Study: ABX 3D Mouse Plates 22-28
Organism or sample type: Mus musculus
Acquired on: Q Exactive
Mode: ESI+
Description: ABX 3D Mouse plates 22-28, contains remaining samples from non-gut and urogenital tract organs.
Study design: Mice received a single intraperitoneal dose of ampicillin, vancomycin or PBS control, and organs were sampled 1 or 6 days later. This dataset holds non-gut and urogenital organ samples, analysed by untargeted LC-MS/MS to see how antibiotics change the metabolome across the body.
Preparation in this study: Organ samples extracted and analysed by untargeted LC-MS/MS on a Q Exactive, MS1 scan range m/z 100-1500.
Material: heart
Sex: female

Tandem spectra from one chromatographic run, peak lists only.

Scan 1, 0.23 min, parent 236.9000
WEAK, up to 10%: 86.0968, 133.0168, 150.0154, 151.9516, 164.9315, 171.1529, 172.0725, 176.9726, 177.0612, 184.0131, 191.0334, 192.0898, 194.0365, 209.0436, 218.8604, 219.0285 | MEDIUM, 10 to 30%: 122.9248, 162.0433, 169.9857, 195.0034 | STRONG, 30 to 70%: 176.0588 | VERY STRONG, over 70%: 149.0116

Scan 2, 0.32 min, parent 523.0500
WEAK, up to 10%: 64.9280, 75.0616, 104.1073, 145.0482, 147.1135, 291.0177, 383.7452, 387.3063, 398.0240 | MEDIUM, 10 to 30%: 147.0768, 148.0608, 273.0183 | VERY STRONG, over 70%: 148.0041

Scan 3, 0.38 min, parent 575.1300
WEAK, up to 10%: 104.1067, 137.0663, 142.8621, 175.0016, 200.1215, 308.0473, 318.8040, 360.0186, 435.4120, 505.2175 | MEDIUM, 10 to 30%: 97.0284, 137.0462, 291.0718 | STRONG, 30 to 70%: 159.0282, 175.0234, 307.0395 | VERY STRONG, over 70%: 136.0619

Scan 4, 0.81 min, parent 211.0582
WEAK, up to 10%: 84.9602, 105.0700, 156.8637, 193.0854 | MEDIUM, 10 to 30%: 170.9148, 211.0590 | STRONG, 30 to 70%: 188.9246, 205.9278 | VERY STRONG, over 70%: 187.9168, 193.9301

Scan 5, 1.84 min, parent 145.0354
WEAK, up to 10%: 97.0076, 104.0088, 117.0698, 118.9675, 145.0359 | MEDIUM, 10 to 30%: 84.9598, 121.9664 | VERY STRONG, over 70%: 122.0193

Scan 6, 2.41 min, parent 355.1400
WEAK, up to 10%: 70.0657, 84.0809, 110.0717, 176.0387, 184.0726, 197.7634, 292.0869, 312.2391, 337.1240 | VERY STRONG, over 70%: 355.1367

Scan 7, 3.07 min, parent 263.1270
WEAK, up to 10%: 79.0548, 81.0338, 81.0703, 83.0494, 91.0542, 93.0698, 95.0493, 121.0649, 129.0700, 133.0652, 143.0857, 147.0807, 161.0602, 163.0752, 165.0541, 185.0973, 217.1220 | MEDIUM, 10 to 30%: 105.0701, 109.0648, 123.0441, 245.1173 | VERY STRONG, over 70%: 263.1257

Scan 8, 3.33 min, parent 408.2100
WEAK, up to 10%: 70.0656, 103.0552, 184.0728, 331.9617, 335.9557, 352.0157 | MEDIUM, 10 to 30%: 86.0966, 91.9112, 104.1075, 109.0654 | VERY STRONG, over 70%: 408.2096

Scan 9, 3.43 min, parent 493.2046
WEAK, up to 10%: 118.0197, 168.2021 | MEDIUM, 10 to 30%: 70.0657, 84.0815, 86.0972, 91.9123, 104.1074, 110.0716, 184.0736 | VERY STRONG, over 70%: 493.2067

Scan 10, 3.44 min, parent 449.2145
WEAK, up to 10%: 50.9812, 68.9058, 70.0654, 84.0813, 86.0967, 101.9046, 104.1073, 154.8553, 173.1352, 184.0737, 431.2059 | VERY STRONG, over 70%: 449.2159

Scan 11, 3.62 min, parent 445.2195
STRONG, 30 to 70%: 53.9991, 56.9677, 69.0334, 81.0335, 129.1260, 217.8264 | VERY STRONG, over 70%: 86.0969, 179.0715, 321.0959

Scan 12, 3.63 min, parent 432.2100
WEAK, up to 10%: 54.9641, 57.0340, 69.8888, 76.0319, 79.0545, 81.0005, 86.0965, 91.0544, 102.9673, 104.1066, 157.1006, 294.2333, 345.9858 | VERY STRONG, over 70%: 432.2074

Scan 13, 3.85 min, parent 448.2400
WEAK, up to 10%: 59.8962, 64.9701, 79.0547, 86.0961, 91.0542, 91.9121, 104.1068, 105.0705, 107.0494, 109.0651, 113.0601, 133.0648, 157.1010, 175.1127, 184.0743, 224.8378, 438.7565 | VERY STRONG, over 70%: 448.2432

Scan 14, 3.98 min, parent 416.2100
WEAK, up to 10%: 53.9461, 62.9209, 79.0545, 80.9992, 81.0704, 184.0726, 307.1204, 397.1987 | VERY STRONG, over 70%: 416.2129

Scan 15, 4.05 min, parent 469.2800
WEAK, up to 10%: 58.0588, 78.0738, 85.9979, 184.0732 | VERY STRONG, over 70%: 469.2780

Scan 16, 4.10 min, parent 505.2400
WEAK, up to 10%: 53.0092, 76.0044, 86.0971, 89.9947, 269.7263, 273.0328 | MEDIUM, 10 to 30%: 104.1072, 184.0737 | VERY STRONG, over 70%: 505.2398

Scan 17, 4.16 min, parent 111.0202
WEAK, up to 10%: 55.0547, 69.0703, 69.9343, 70.9421, 78.9993, 83.0492, 87.0042, 88.9525, 88.9686, 98.0073 | MEDIUM, 10 to 30%: 70.9582, 89.0021 | STRONG, 30 to 70%: 97.0096 | VERY STRONG, over 70%: 88.0044

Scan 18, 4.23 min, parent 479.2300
MEDIUM, 10 to 30%: 73.8991, 91.9134, 439.4283 | STRONG, 30 to 70%: 89.0597, 184.0734, 461.2144 | VERY STRONG, over 70%: 279.1202, 351.1416

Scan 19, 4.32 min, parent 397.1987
WEAK, up to 10%: 50.0799, 87.0439, 89.0598, 97.0646, 134.9865, 349.7525 | MEDIUM, 10 to 30%: 184.0740 | VERY STRONG, over 70%: 397.1976

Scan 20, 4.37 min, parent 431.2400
WEAK, up to 10%: 63.0653, 68.9111, 79.0546, 81.0700, 91.9109, 103.9970, 111.0439, 115.0938, 117.0700, 184.0745, 293.1006, 317.1725, 322.1016, 390.0226 | VERY STRONG, over 70%: 431.2452

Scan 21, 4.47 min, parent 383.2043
WEAK, up to 10%: 58.0675, 58.9049, 67.0544, 69.0702, 79.0540, 93.0700, 97.0647, 104.1072, 107.0490, 115.0391, 121.1010, 139.0369, 144.0123, 161.0954, 184.0729, 204.7578, 230.2851, 365.1880 | VERY STRONG, over 70%: 383.2028

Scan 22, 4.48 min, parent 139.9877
WEAK, up to 10%: 56.9653, 67.9353, 72.9375, 74.0968, 98.9614, 139.9884 | MEDIUM, 10 to 30%: 57.9353 | VERY STRONG, over 70%: 116.9721

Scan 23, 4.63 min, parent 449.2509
WEAK, up to 10%: 65.9595, 79.0549, 86.0966, 104.1073, 115.8930, 184.0738, 224.8618, 239.0892, 265.1046, 273.0379, 323.1463, 344.1973, 405.2237, 431.2458 | VERY STRONG, over 70%: 449.2516

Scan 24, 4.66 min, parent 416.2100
WEAK, up to 10%: 55.0185, 61.9291, 67.0548, 79.0549, 81.0703, 83.0863, 88.9272, 91.0546, 93.0702, 117.0702, 119.0861, 337.9496 | VERY STRONG, over 70%: 416.2130

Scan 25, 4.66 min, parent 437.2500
STRONG, 30 to 70%: 74.0286, 91.9113, 104.1069, 135.0802, 137.0592, 377.1535, 424.2301 | VERY STRONG, over 70%: 184.0738

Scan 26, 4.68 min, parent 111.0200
WEAK, up to 10%: 55.0548, 69.9344, 70.9422, 70.9583, 77.9989, 78.9992, 88.9525, 88.9685, 98.0073 | MEDIUM, 10 to 30%: 87.0043, 89.0021 | STRONG, 30 to 70%: 97.0097 | VERY STRONG, over 70%: 88.0044

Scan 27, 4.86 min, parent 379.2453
WEAK, up to 10%: 67.0549, 79.0546, 81.0702, 83.0496, 86.9376, 91.0546, 95.0857, 107.0498, 111.0446 | VERY STRONG, over 70%: 379.2485

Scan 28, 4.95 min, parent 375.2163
MEDIUM, 10 to 30%: 67.0547, 79.0545, 81.0703, 91.0544, 93.0701, 95.0491, 95.0858, 105.0698, 107.0858, 109.0653, 117.0702, 119.0855, 129.0550, 129.0699, 131.0856, 133.0652, 135.0807, 137.0601, 143.0860, 145.1015, 357.2059 | VERY STRONG, over 70%: 375.2143

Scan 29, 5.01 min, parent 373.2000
WEAK, up to 10%: 183.1158 | MEDIUM, 10 to 30%: 67.0548, 79.0545, 83.0495, 91.0543, 93.0702, 107.0494, 107.0857, 109.0652, 117.0701, 129.0702, 131.0857, 133.0648, 145.0653, 147.0807, 151.1119, 155.0856 | STRONG, 30 to 70%: 81.0700, 105.0700, 119.0858, 133.1013 | VERY STRONG, over 70%: 373.1983

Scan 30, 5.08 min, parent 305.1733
WEAK, up to 10%: 67.0548, 71.0860, 79.0541, 88.0046, 90.1000, 93.0702, 95.0855, 105.0698, 107.0489, 119.0858, 121.0650, 123.9432, 131.0851, 133.1012, 135.0800, 149.0963, 161.0961, 240.8755, 301.8941 | MEDIUM, 10 to 30%: 81.0703 | VERY STRONG, over 70%: 305.1726

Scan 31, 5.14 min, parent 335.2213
WEAK, up to 10%: 131.0858 | MEDIUM, 10 to 30%: 67.0546, 79.0546, 81.0700, 91.0544, 93.0700, 95.0493, 95.0859, 105.0700, 107.0492, 107.0859, 109.0651, 119.0854, 129.0549, 133.1014, 145.1015, 151.1117, 159.1169, 161.0966, 201.1642, 317.2117 | VERY STRONG, over 70%: 335.2198

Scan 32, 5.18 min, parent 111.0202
WEAK, up to 10%: 70.9421, 70.9582, 77.9990, 78.9991, 88.9524, 88.9684, 98.0072 | MEDIUM, 10 to 30%: 87.0042, 89.0020 | STRONG, 30 to 70%: 97.0096 | VERY STRONG, over 70%: 88.0044

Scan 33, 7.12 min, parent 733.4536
WEAK, up to 10%: 60.0814, 104.1071, 125.0002 | MEDIUM, 10 to 30%: 86.0967, 185.0774 | VERY STRONG, over 70%: 184.0737

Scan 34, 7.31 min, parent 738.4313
WEAK, up to 10%: 125.0002, 186.0782, 555.3646, 679.3587 | MEDIUM, 10 to 30%: 86.0967, 185.0773 | VERY STRONG, over 70%: 184.0737

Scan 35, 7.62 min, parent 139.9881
WEAK, up to 10%: 56.9653, 74.0968, 98.9614, 139.9881 | MEDIUM, 10 to 30%: 57.9354 | VERY STRONG, over 70%: 116.9721

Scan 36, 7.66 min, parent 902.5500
WEAK, up to 10%: 104.1069, 125.0001 | MEDIUM, 10 to 30%: 86.0966, 185.0775 | VERY STRONG, over 70%: 184.0736

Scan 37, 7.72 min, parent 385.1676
WEAK, up to 10%: 131.0006, 184.0736, 193.0159, 197.0108, 205.0152, 231.0691, 271.0992 | MEDIUM, 10 to 30%: 143.0003, 154.9999, 167.0004, 170.9958, 177.0210, 185.0111, 203.0214, 209.0109, 215.0212, 223.0267 | STRONG, 30 to 70%: 140.9845, 174.9902, 211.0263 | VERY STRONG, over 70%: 189.0059, 385.1681

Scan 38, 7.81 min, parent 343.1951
WEAK, up to 10%: 56.9655, 57.0705, 71.9525, 95.0859, 148.8920, 158.0484, 215.0377 | VERY STRONG, over 70%: 343.1944

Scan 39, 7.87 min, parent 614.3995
WEAK, up to 10%: 71.9297, 72.9378, 77.1045, 108.8449, 119.9861, 151.9756, 213.0360, 237.0568, 275.0750, 295.0984, 335.1624 | MEDIUM, 10 to 30%: 55.9350, 90.9478, 184.0728, 277.0891, 332.1436 | VERY STRONG, over 70%: 334.1591

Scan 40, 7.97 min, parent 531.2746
WEAK, up to 10%: 120.0893, 265.2708 | MEDIUM, 10 to 30%: 133.0650, 264.2688 | VERY STRONG, over 70%: 119.0857

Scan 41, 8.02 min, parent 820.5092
WEAK, up to 10%: 125.0003, 174.8856, 259.0995, 339.1299, 420.2794, 638.4421, 761.4418 | MEDIUM, 10 to 30%: 146.9821, 637.4449 | STRONG, 30 to 70%: 86.0967 | VERY STRONG, over 70%: 184.0737

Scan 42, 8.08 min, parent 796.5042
WEAK, up to 10%: 57.0704, 67.0547, 69.0704, 71.0859, 79.0545, 81.0704, 93.0702, 95.0858, 109.1015, 124.9997, 146.9816, 185.0773, 252.2684, 613.4504, 616.6020 | STRONG, 30 to 70%: 86.0967, 264.2687 | VERY STRONG, over 70%: 184.0736

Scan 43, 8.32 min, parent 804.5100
WEAK, up to 10%: 95.0857, 125.0001, 185.0773, 621.4487 | MEDIUM, 10 to 30%: 146.9818 | STRONG, 30 to 70%: 86.0966 | VERY STRONG, over 70%: 184.0736

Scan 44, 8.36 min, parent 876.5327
WEAK, up to 10%: 71.0733, 125.0003, 146.9818, 154.0490, 185.0773, 215.9422, 255.8585, 306.6887, 391.9653, 425.6815, 480.2178, 493.1206, 559.8471 | MEDIUM, 10 to 30%: 693.4668 | STRONG, 30 to 70%: 86.0966 | VERY STRONG, over 70%: 184.0736

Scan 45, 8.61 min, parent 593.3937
WEAK, up to 10%: 101.0351, 101.8558, 133.9256, 191.8256, 202.7998, 208.1606, 252.7276, 327.3364, 526.6933 | MEDIUM, 10 to 30%: 309.3261 | STRONG, 30 to 70%: 593.3984 | VERY STRONG, over 70%: 310.3098

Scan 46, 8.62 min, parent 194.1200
WEAK, up to 10%: 71.9406, 107.0491, 111.9685, 112.9668, 130.9666, 130.9772, 136.0481, 148.9769, 152.1183 | MEDIUM, 10 to 30%: 58.0657 | STRONG, 30 to 70%: 135.0442 | VERY STRONG, over 70%: 194.1176

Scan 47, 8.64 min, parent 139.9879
WEAK, up to 10%: 72.9375, 74.0967, 98.9614, 139.9880 | MEDIUM, 10 to 30%: 57.9353 | VERY STRONG, over 70%: 116.9720

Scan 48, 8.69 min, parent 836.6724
WEAK, up to 10%: 60.0813, 87.0999, 125.0001, 186.0783 | MEDIUM, 10 to 30%: 86.0966, 185.0771 | VERY STRONG, over 70%: 184.0737

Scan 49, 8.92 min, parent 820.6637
WEAK, up to 10%: 124.9999, 186.0780, 190.0682, 637.4772, 820.6559 | MEDIUM, 10 to 30%: 86.0966, 185.0769 | VERY STRONG, over 70%: 184.0735

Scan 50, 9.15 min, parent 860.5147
WEAK, up to 10%: 60.0814, 104.1070, 109.1011, 125.0003 | MEDIUM, 10 to 30%: 86.0966, 268.0033, 283.9988 | VERY STRONG, over 70%: 184.0735

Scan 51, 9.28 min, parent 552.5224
WEAK, up to 10%: 70.0864, 71.0860, 154.9569, 318.0724, 336.6525 | MEDIUM, 10 to 30%: 281.2964, 297.2615, 299.3066, 313.2850, 552.5203 | STRONG, 30 to 70%: 283.2816, 295.2733, 296.2560 | VERY STRONG, over 70%: 282.2772

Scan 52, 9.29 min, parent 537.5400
WEAK, up to 10%: 155.0913, 282.3074, 346.1653, 537.5406 | MEDIUM, 10 to 30%: 281.2954, 283.2835, 299.3052 | VERY STRONG, over 70%: 282.2788

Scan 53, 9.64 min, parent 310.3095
WEAK, up to 10%: 56.9880, 62.0360, 91.9151, 142.9555, 160.9660, 214.0624, 264.9896, 303.6694 | MEDIUM, 10 to 30%: 246.9781 | VERY STRONG, over 70%: 310.3098

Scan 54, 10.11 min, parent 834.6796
WEAK, up to 10%: 86.0966, 113.0209, 139.0459, 185.0427, 241.9871, 242.1646, 571.3790, 810.1910 | MEDIUM, 10 to 30%: 203.0531 | STRONG, 30 to 70%: 184.0737 | VERY STRONG, over 70%: 834.6807

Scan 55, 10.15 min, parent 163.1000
WEAK, up to 10%: 63.9669, 113.9640, 132.8278 | MEDIUM, 10 to 30%: 105.0341, 122.0719 | VERY STRONG, over 70%: 163.0980

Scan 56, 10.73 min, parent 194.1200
WEAK, up to 10%: 50.9213, 126.0655 | MEDIUM, 10 to 30%: 58.0655 | STRONG, 30 to 70%: 135.0442 | VERY STRONG, over 70%: 194.1172

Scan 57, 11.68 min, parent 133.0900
WEAK, up to 10%: 59.9310, 73.0285, 73.9880, 79.9967, 88.0046, 99.0055, 118.9675 | MEDIUM, 10 to 30%: 64.9278, 90.0009, 117.9600, 123.9644 | STRONG, 30 to 70%: 89.0597, 98.0073 | VERY STRONG, over 70%: 89.0021
